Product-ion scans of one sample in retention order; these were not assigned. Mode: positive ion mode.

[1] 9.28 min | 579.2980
|Peak m/z|height (%)|
|---|---|
|422.2616|1|
|433.2361|1|
|460.2255|2|
|461.2370|5|
|462.2383|1|
|463.2168|1|
|474.2413|1|
|476.2586|1|
|477.2706|1|
|478.2389|1|
|479.2399|1|
|504.2577|1|
|517.2579|1|
|522.2963|1|
|523.3059|2|
|524.3022|1|
|533.2581|3|
|534.2553|1|
|535.2674|1|
|550.2654|1|
|551.2725|2|
|552.2710|1|
|561.2877|29|
|562.2900|13|
|563.2894|3|
|564.2812|1|
|579.2980|100|

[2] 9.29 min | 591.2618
|Peak m/z|height (%)|
|---|---|
|467.3806|11|
|490.2026|7|
|517.2214|72|
|518.2291|30|
|519.2273|6|
|563.2655|100|
|564.2680|40|
|565.2742|11|
|577.2838|5|
|591.2658|22|

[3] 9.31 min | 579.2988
|Peak m/z|height (%)|
|---|---|
|422.2372|1|
|446.2037|1|
|449.2009|1|
|449.2338|1|
|450.2488|1|
|460.2282|3|
|461.2355|7|
|462.2426|2|
|463.2132|2|
|473.2334|1|
|474.2444|1|
|476.2569|1|
|477.2332|1|
|477.2653|1|
|478.2342|1|
|478.2718|1|
|522.3005|1|
|523.3104|2|
|524.3107|1|
|533.2602|3|
|534.2585|1|
|550.2653|1|
|551.2729|3|
|552.2644|1|
|561.2881|40|
|562.2917|15|
|563.2924|3|
|579.2983|100|

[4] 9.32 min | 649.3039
|Peak m/z|height (%)|
|---|---|
|337.1065|1|
|447.2229|1|
|473.1912|1|
|474.2036|1|
|475.2144|1|
|476.2162|1|
|487.2145|1|
|488.2219|1|
|501.2340|1|
|502.2303|1|
|519.2412|1|
|522.4308|1|
|529.2223|1|
|547.2711|4|
|548.2732|2|
|549.2882|2|
|575.1089|1|
|575.1595|1|
|575.2673|32|
|576.2725|14|
|577.2776|6|
|578.2800|2|
|593.2788|1|
|603.2623|3|
|604.2658|1|
|621.3083|7|
|622.3113|3|
|649.3044|100|

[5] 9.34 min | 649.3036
|Peak m/z|height (%)|
|---|---|
|337.1049|1|
|447.2184|1|
|448.2252|1|
|473.1996|1|
|474.2091|1|
|475.2119|2|
|476.2161|1|
|487.2131|2|
|488.2201|1|
|501.2284|1|
|503.2403|1|
|520.2485|1|
|529.2247|1|
|530.2282|1|
|547.2710|5|
|548.2741|2|
|549.2855|2|
|550.2904|1|
|575.2667|43|
|576.2698|17|
|577.2786|7|
|578.2833|2|
|603.2612|3|
|604.2676|1|
|621.3089|7|
|622.3087|4|
|623.3077|1|
|649.3041|100|

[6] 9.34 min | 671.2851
|Peak m/z|height (%)|
|---|---|
|203.0497|3|
|575.5051|5|
|576.5071|3|
|669.4095|3|
|669.4557|3|
|671.2861|100|

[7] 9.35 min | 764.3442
|Peak m/z|height (%)|
|---|---|
|184.0737|22|
|185.0783|5|
|195.0035|2|
|587.2614|3|
|607.2961|2|
|635.2864|13|
|636.2986|5|
|637.2899|2|
|647.2889|15|
|648.2911|6|
|704.3259|12|
|705.3314|7|
|736.3585|2|
|764.3455|100|

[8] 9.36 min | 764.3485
|Peak m/z|height (%)|
|---|---|
|184.0736|62|
|185.0765|10|
|521.4204|5|
|575.2785|5|
|579.4944|11|
|635.2897|12|
|636.2583|6|
|640.2551|6|
|647.2903|38|
|648.2856|7|
|704.3234|20|
|705.3312|8|
|764.3463|100|

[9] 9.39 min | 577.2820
|Peak m/z|height (%)|
|---|---|
|421.2389|2|
|433.2057|2|
|447.2178|1|
|448.2213|1|
|449.2364|1|
|460.2220|1|
|461.1978|3|
|462.2051|1|
|462.2402|1|
|475.2169|4|
|476.2198|2|
|477.2250|1|
|503.2484|2|
|504.2507|1|
|521.2645|4|
|522.2631|1|
|522.2891|1|
|531.2401|2|
|532.2425|1|
|533.2559|2|
|549.2856|21|
|550.2906|10|
|551.2937|1|
|552.2598|1|
|561.2876|26|
|562.2931|7|
|563.2982|1|
|577.2825|100|

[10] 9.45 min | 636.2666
|Peak m/z|height (%)|
|---|---|
|459.2165|5|
|460.2271|3|
|473.2355|3|
|486.2030|3|
|487.2084|3|
|503.2084|3|
|532.2383|3|
|549.2466|3|
|549.2879|8|
|550.2910|4|
|559.2722|98|
|560.2718|29|
|561.2838|6|
|575.2625|8|
|576.2766|6|
|577.2803|8|
|578.2876|6|
|579.2989|4|
|587.2684|26|
|588.2731|8|
|591.2572|6|
|605.2772|3|
|609.2722|3|
|618.2567|52|
|619.2907|100|
|620.2990|35|
|621.2984|8|

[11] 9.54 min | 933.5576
|Peak m/z|height (%)|
|---|---|
|655.3352|4|
|931.5569|4|
|933.5591|100|

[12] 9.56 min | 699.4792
|Peak m/z|height (%)|
|---|---|
|384.3053|6|
|575.5000|8|
|576.5030|6|
|598.4964|6|
|599.5002|11|
|697.3265|14|
|699.4767|100|

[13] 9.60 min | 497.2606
|Peak m/z|height (%)|
|---|---|
|97.0287|3|
|127.0397|3|
|130.9971|3|
|140.9872|2|
|145.0506|3|
|167.0031|2|
|170.9981|3|
|174.9898|4|
|176.9855|2|
|179.0115|3|
|181.0148|4|
|185.0100|3|
|189.0034|7|
|199.0270|2|
|203.0182|4|
|218.9786|2|
|225.0447|8|
|227.0414|3|
|242.2865|3|
|243.0466|4|
|243.2107|2|
|261.2248|2|
|332.1569|4|
|333.1599|3|
|335.2571|9|
|494.4910|2|
|494.5690|100|
|495.5708|43|

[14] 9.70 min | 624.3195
|Peak m/z|height (%)|
|---|---|
|460.2275|2|
|461.2349|2|
|533.2585|2|
|561.2893|26|
|562.2923|11|
|563.2956|2|
|575.2682|1|
|593.2799|4|
|594.2838|2|
|621.3108|100|
|621.6415|1|
|622.0296|4|
|622.3138|61|
|624.3196|2|

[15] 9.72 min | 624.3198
|Peak m/z|height (%)|
|---|---|
|460.2279|2|
|461.2356|2|
|533.2590|2|
|561.2897|25|
|562.2927|11|
|563.2956|2|
|575.2690|1|
|593.2802|4|
|594.2841|2|
|621.3111|100|
|622.0311|7|
|622.3141|51|
|624.3198|1|

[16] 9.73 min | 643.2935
|Peak m/z|height (%)|
|---|---|
|148.9971|5|
|183.0375|1|
|291.1982|3|
|389.1734|2|
|497.4183|4|
|517.3876|1|
|519.4060|9|
|520.3984|2|
|640.4087|7|
|640.9169|5|
|641.4056|2|
|643.2924|100|

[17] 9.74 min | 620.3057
|Peak m/z|height (%)|
|---|---|
|393.9721|2|
|459.2214|5|
|460.2261|6|
|461.2350|8|
|462.2391|3|
|473.2356|3|
|475.9960|2|
|477.9933|4|
|487.2520|2|
|492.2547|2|
|505.2245|3|
|515.2476|2|
|533.2585|7|
|540.0095|12|
|547.2724|2|
|558.0181|4|
|561.2893|100|
|562.2921|33|
|563.2964|6|
|575.2686|4|
|577.2829|3|
|589.2853|3|
|592.2728|3|
|593.2800|14|
|594.2863|5|
|594.3152|5|
|595.3276|4|
|620.3029|4|

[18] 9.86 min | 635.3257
|Peak m/z|height (%)|
|---|---|
|459.2214|1|
|460.2268|1|
|461.2342|1|
|462.2423|1|
|487.2531|1|
|533.2579|1|
|534.2598|1|
|561.2885|18|
|562.2921|7|
|563.3021|6|
|564.3066|2|
|589.2849|1|
|590.2899|1|
|607.2972|2|
|608.3005|1|
|635.3254|100|

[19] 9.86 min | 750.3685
|Peak m/z|height (%)|
|---|---|
|95.0842|1|
|121.0982|1|
|123.1180|1|
|135.1141|1|
|261.2203|1|
|307.2286|3|
|308.2327|1|
|309.2436|1|
|311.2576|1|
|335.2598|3|
|336.2643|1|
|337.2752|1|
|532.2540|1|
|561.2866|1|
|562.2950|1|
|567.4442|1|
|573.2880|1|
|585.4539|1|
|621.3116|5|
|622.3119|2|
|623.3096|1|
|633.3101|6|
|634.3101|3|
|635.3156|1|
|690.3491|6|
|691.3521|3|
|692.3547|1|
|750.3677|100|

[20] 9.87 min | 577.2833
|Peak m/z|height (%)|
|---|---|
|420.2320|2|
|421.2395|4|
|461.1991|1|
|476.2238|10|
|477.2278|3|
|487.2548|1|
|488.2212|1|
|489.2264|2|
|503.2468|52|
|504.2505|19|
|505.2525|3|
|521.2576|2|
|522.2615|1|
|549.2888|100|
|550.2919|41|
|551.2953|7|
|577.2836|56|

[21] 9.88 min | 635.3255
|Peak m/z|height (%)|
|---|---|
|447.2195|1|
|459.2195|1|
|460.2274|1|
|461.2344|2|
|462.2382|1|
|473.2357|1|
|487.2516|1|
|533.2576|2|
|534.2617|1|
|535.2711|1|
|561.2885|23|
|562.2912|9|
|563.3027|8|
|564.3060|3|
|589.2828|1|
|590.2860|1|
|607.2954|3|
|608.2973|1|
|635.3253|100|

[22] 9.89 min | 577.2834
|Peak m/z|height (%)|
|---|---|
|406.2180|1|
|420.2298|2|
|421.2406|4|
|422.2415|1|
|475.2179|1|
|476.2223|10|
|477.2274|4|
|489.2307|2|
|503.2466|55|
|504.2495|19|
|505.2532|4|
|521.2599|2|
|549.2873|100|
|550.2913|41|
|551.2960|7|
|577.2829|51|

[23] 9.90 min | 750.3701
|Peak m/z|height (%)|
|---|---|
|95.0857|5|
|121.0996|6|
|133.0985|4|
|147.1197|6|
|159.1177|5|
|184.0709|5|
|233.1899|7|
|261.2152|7|
|307.2242|16|
|311.2592|7|
|335.2589|20|
|336.2564|5|
|337.2775|5|
|575.5043|6|
|585.4531|5|
|625.4497|12|
|633.3126|14|
|690.3429|11|
|691.3488|5|
|746.8749|4|
|747.4948|6|
|750.3674|100|

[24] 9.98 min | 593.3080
|Peak m/z|height (%)|
|---|---|
|433.2362|3|
|449.2446|3|
|460.2256|2|
|461.2374|11|
|462.2401|3|
|503.2499|6|
|504.2414|4|
|533.2498|3|
|534.2586|2|
|547.2750|3|
|549.2941|5|
|550.2812|2|
|561.2906|73|
|562.2900|32|
|563.2930|7|
|565.3165|6|
|566.3259|3|
|577.3010|2|
|593.3130|100|

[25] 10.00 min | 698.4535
|Peak m/z|height (%)|
|---|---|
|384.3257|4|
|575.5046|4|
|577.5119|4|
|597.4926|3|
|598.4817|3|
|599.5096|4|
|600.5040|3|
|622.2005|3|
|675.4512|8|
|675.9517|7|
|676.4405|3|
|698.4540|100|

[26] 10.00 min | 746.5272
|Peak m/z|height (%)|
|---|---|
|115.0763|48|
|175.1350|30|
|184.0742|90|
|329.1937|35|
|445.2770|52|
|491.2682|100|
|495.2993|50|
|505.3362|44|
|573.4872|50|
|602.5183|73|
|603.5371|87|
|679.4717|32|
|744.8337|37|

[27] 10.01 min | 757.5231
|Peak m/z|height (%)|
|---|---|
|81.0688|2|
|86.0969|2|
|121.0992|1|
|133.1033|2|
|147.1174|2|
|149.1329|2|
|184.0741|100|
|185.0784|6|
|195.1362|2|
|263.2387|1|
|275.1987|3|
|335.2599|3|
|337.2800|2|
|363.2581|1|
|531.4061|14|
|532.4077|7|
|573.4772|2|
|611.4648|2|
|612.4713|3|
|629.4818|4|
|630.4790|2|
|755.4582|7|
|757.5201|26|

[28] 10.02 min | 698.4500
|Peak m/z|height (%)|
|---|---|
|109.1005|5|
|384.3315|5|
|575.5033|9|
|576.5015|8|
|597.4788|5|
|598.4848|7|
|599.5057|6|
|601.5231|5|
|603.5323|4|
|622.2031|6|
|659.4932|8|
|675.4568|15|
|675.9542|7|
|698.4524|100|

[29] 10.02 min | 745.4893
|Peak m/z|height (%)|
|---|---|
|184.0755|18|
|185.1177|5|
|307.2271|9|
|335.2592|5|
|389.2495|5|
|445.2823|5|
|447.2840|6|
|491.2633|10|
|495.2917|9|
|575.5106|7|
|601.5181|36|
|602.5246|18|
|603.5271|21|
|742.4879|5|
|743.4713|6|
|745.4863|100|

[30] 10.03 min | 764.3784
|Peak m/z|height (%)|
|---|---|
|184.0734|80|
|185.0752|8|
|635.3384|4|
|636.3369|4|
|647.3275|5|
|690.3524|7|
|691.3697|4|
|692.3590|4|
|761.5807|9|
|762.5911|5|
|764.3851|100|

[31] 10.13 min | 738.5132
|Peak m/z|height (%)|
|---|---|
|93.0703|1|
|95.0868|4|
|107.0862|2|
|121.1055|2|
|135.1188|3|
|137.1328|2|
|149.1377|3|
|261.2213|4|
|263.2374|3|
|305.2697|2|
|306.2800|7|
|335.2609|3|
|337.2759|5|
|597.4908|100|
|598.4941|36|
|599.4994|8|
|600.5023|3|
|601.5187|5|
|602.5240|2|
|611.4604|2|
|735.4567|4|
|736.4738|2|

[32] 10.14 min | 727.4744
|Peak m/z|height (%)|
|---|---|
|200.1216|4|
|275.2004|3|
|313.2740|3|
|587.4814|3|
|591.3744|3|
|599.5093|4|
|603.5322|3|
|704.4924|5|
|705.4905|3|
|727.4761|100|

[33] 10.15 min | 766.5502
|Peak m/z|height (%)|
|---|---|
|99.0817|34|
|108.0868|71|
|117.0928|63|
|157.1229|36|
|166.1263|34|
|175.1365|50|
|184.0770|65|
|195.0058|62|
|215.1755|29|
|233.1818|40|
|307.2225|100|
|309.2432|64|
|335.2694|31|
|337.2773|53|
|491.2606|57|
|493.2817|67|
|521.3114|29|
|587.4656|42|

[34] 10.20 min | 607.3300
|Peak m/z|height (%)|
|---|---|
|93.0725|6|
|149.1337|5|
|159.1146|6|
|335.2635|5|
|460.2336|6|
|461.2388|13|
|533.2845|6|
|561.2897|88|
|562.2897|38|
|563.2974|10|
|578.3016|8|
|579.3005|7|
|605.3992|11|
|607.3290|100|

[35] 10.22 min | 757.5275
|Peak m/z|height (%)|
|---|---|
|121.1024|4|
|135.0810|3|
|148.9955|5|
|149.1349|4|
|175.1486|3|
|184.0737|100|
|185.0764|4|
|261.2261|7|
|262.2249|9|
|263.2451|3|
|280.2630|3|
|313.2767|28|
|314.2781|19|
|315.2818|4|
|335.2596|22|
|336.2639|16|
|337.2641|4|
|574.4941|8|
|580.5355|9|
|581.5350|4|
|615.4383|4|
|616.4498|3|
|628.4695|4|
|629.4813|8|
|741.4540|5|
|755.4586|15|
|755.5359|3|
|757.5194|5|

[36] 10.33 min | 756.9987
|Peak m/z|height (%)|
|---|---|
|149.1335|4|
|184.0740|73|
|185.0742|6|
|261.2239|4|
|313.2736|9|
|335.2588|6|
|336.2663|5|
|337.2723|4|
|417.2462|4|
|531.3994|4|
|573.4844|5|
|575.5006|4|
|592.4937|8|
|597.4918|3|
|631.4346|12|
|631.5736|3|
|632.4335|6|
|733.4965|10|
|733.9894|4|
|734.5031|4|
|741.4474|3|
|755.4553|14|
|756.9957|100|

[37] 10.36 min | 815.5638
|Peak m/z|height (%)|
|---|---|
|186.1249|2|
|337.1067|4|
|389.2363|2|
|447.2974|2|
|505.3434|3|
|687.6376|5|
|688.6290|4|
|813.5148|10|
|815.5638|100|

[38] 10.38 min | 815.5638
|Peak m/z|height (%)|
|---|---|
|184.0735|2|
|337.1103|4|
|389.2482|2|
|447.2908|2|
|687.6267|7|
|688.6299|4|
|689.6318|2|
|812.5378|2|
|813.5190|3|
|815.5662|100|

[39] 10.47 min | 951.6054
|Peak m/z|height (%)|
|---|---|
|184.0728|3|
|681.3578|5|
|951.6083|100|

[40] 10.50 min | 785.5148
|Peak m/z|height (%)|
|---|---|
|109.1022|2|
|184.0743|39|
|185.0760|4|
|263.2377|2|
|337.2787|2|
|533.3427|3|
|657.5838|2|
|659.6010|19|
|660.6058|7|
|661.6309|2|
|762.5164|4|
|763.0153|4|
|782.5696|3|
|783.5748|2|
|785.5181|100|

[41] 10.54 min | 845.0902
|Peak m/z|height (%)|
|---|---|
|184.0745|9|
|337.1691|3|
|505.3378|3|
|563.3795|2|
|659.6134|5|
|661.5986|4|
|701.6490|3|
|843.4959|3|
|843.5720|12|
|845.0869|100|

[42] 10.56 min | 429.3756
|Peak m/z|height (%)|
|---|---|
|95.0862|4|
|135.0785|5|
|135.1173|3|
|137.0983|8|
|139.0767|4|
|149.0951|15|
|162.0710|4|
|163.1134|18|
|164.1166|4|
|165.0919|100|
|166.0970|14|
|175.1136|6|
|177.0931|16|
|177.1295|6|
|179.1075|5|
|187.1128|7|
|189.1366|4|
|191.1100|15|
|201.1294|5|
|203.0586|5|
|205.1248|18|
|219.1391|9|
|229.1608|3|
|233.1571|8|
|247.1733|5|
|275.2025|4|
|427.3019|5|
|429.3743|28|

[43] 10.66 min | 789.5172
|Peak m/z|height (%)|
|---|---|
|184.0739|21|
|335.2630|8|
|489.2886|4|
|511.2805|6|
|533.2782|9|
|613.4890|6|
|659.5959|19|
|660.6008|19|
|661.6174|10|
|785.5220|5|
|786.0204|20|
|786.5172|9|
|786.5807|5|
|787.0226|7|
|787.5369|47|
|789.5161|100|

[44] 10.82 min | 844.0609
|Peak m/z|height (%)|
|---|---|
|203.1265|2|
|313.2778|2|
|335.2530|2|
|337.1713|2|
|417.2495|2|
|475.2940|2|
|591.3868|3|
|649.4126|3|
|659.5883|2|
|660.5921|5|
|661.5810|2|
|678.6117|2|
|707.4393|2|
|707.4741|2|
|708.4636|2|
|775.5318|7|
|776.5546|2|
|809.4891|2|
|811.4594|2|
|821.0412|2|
|823.5510|2|
|844.0613|100|

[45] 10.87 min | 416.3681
|Peak m/z|height (%)|
|---|---|
|122.0733|4|
|123.0821|4|
|149.0965|4|
|150.0688|44|
|151.0761|100|
|152.0818|15|
|153.0852|4|
|163.0778|6|
|164.0818|4|
|177.0949|5|
|191.1082|21|
|205.1232|6|
|416.3671|32|

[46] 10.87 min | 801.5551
|Peak m/z|height (%)|
|---|---|
|335.2634|2|
|340.2856|2|
|519.2947|10|
|523.3296|7|
|524.3326|2|
|633.5049|4|
|634.5159|2|
|635.4681|10|
|636.4762|3|
|659.5978|2|
|673.6112|2|
|674.6209|2|
|799.4876|4|
|801.5549|100|

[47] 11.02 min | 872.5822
|Peak m/z|height (%)|
|---|---|
|229.1411|3|
|591.3745|4|
|649.4150|3|
|765.5127|3|
|766.5050|3|
|815.5648|3|
|849.5754|3|
|870.6321|3|
|872.5810|100|

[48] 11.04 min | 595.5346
|Peak m/z|height (%)|
|---|---|
|71.0898|3|
|85.1023|3|
|109.1038|4|
|123.1188|3|
|135.1174|5|
|137.1334|3|
|239.2390|5|
|247.2448|4|
|248.2456|4|
|257.2513|5|
|265.2566|8|
|310.3189|4|
|313.2760|100|
|314.2800|18|
|315.2768|4|
|339.2925|70|
|340.2985|25|
|577.5236|21|
|578.5282|15|
|593.2778|3|

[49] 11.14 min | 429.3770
|Peak m/z|height (%)|
|---|---|
|109.1020|1|
|135.0817|3|
|136.0889|3|
|137.0972|4|
|139.0765|2|
|149.0975|9|
|159.1187|1|
|163.1134|9|
|164.0846|17|
|165.0922|100|
|166.0963|10|
|173.1342|2|
|175.1137|3|
|177.0925|11|
|177.1281|2|
|187.1137|2|
|191.1083|11|
|201.1289|3|
|205.1244|15|
|206.1266|2|
|215.1451|1|
|219.1395|6|
|233.1553|4|
|247.1715|2|
|261.1877|2|
|275.2029|1|
|303.2339|2|
|429.3773|10|

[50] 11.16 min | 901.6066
|Peak m/z|height (%)|
|---|---|
|157.1256|2|
|200.1227|3|
|417.2585|1|
|475.2793|2|
|533.3257|3|
|591.3807|2|
|592.3892|2|
|649.4166|2|
|650.4221|2|
|707.4555|4|
|765.5167|2|
|766.5030|1|
|823.5459|2|
|879.1324|1|
|882.5752|2|
|899.1210|2|
|899.6294|3|
|901.6035|100|

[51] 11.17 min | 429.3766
|Peak m/z|height (%)|
|---|---|
|95.0862|2|
|135.0815|3|
|136.0894|3|
|137.0974|6|
|139.0768|2|
|149.0980|11|
|163.1135|12|
|164.0849|12|
|165.0924|100|
|166.0962|11|
|173.0972|2|
|173.1353|2|
|175.1139|5|
|177.0926|13|
|177.1284|2|
|178.0965|2|
|187.1129|3|
|191.1088|13|
|192.1118|2|
|201.1291|3|
|205.1241|16|
|206.1262|2|
|219.1406|6|
|233.1550|3|
|247.1721|2|
|275.2029|2|
|289.2179|2|
|429.3771|11|

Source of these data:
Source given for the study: food metagenome
Mass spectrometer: maXis
Study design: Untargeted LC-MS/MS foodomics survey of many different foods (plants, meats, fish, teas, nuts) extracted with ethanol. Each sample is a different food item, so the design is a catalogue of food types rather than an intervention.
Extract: ethanol
Setting: food
Method: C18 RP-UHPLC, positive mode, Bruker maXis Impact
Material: Garden kale (can't remember if this one was from seed or starter)
Food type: Kale_raw
Dataset: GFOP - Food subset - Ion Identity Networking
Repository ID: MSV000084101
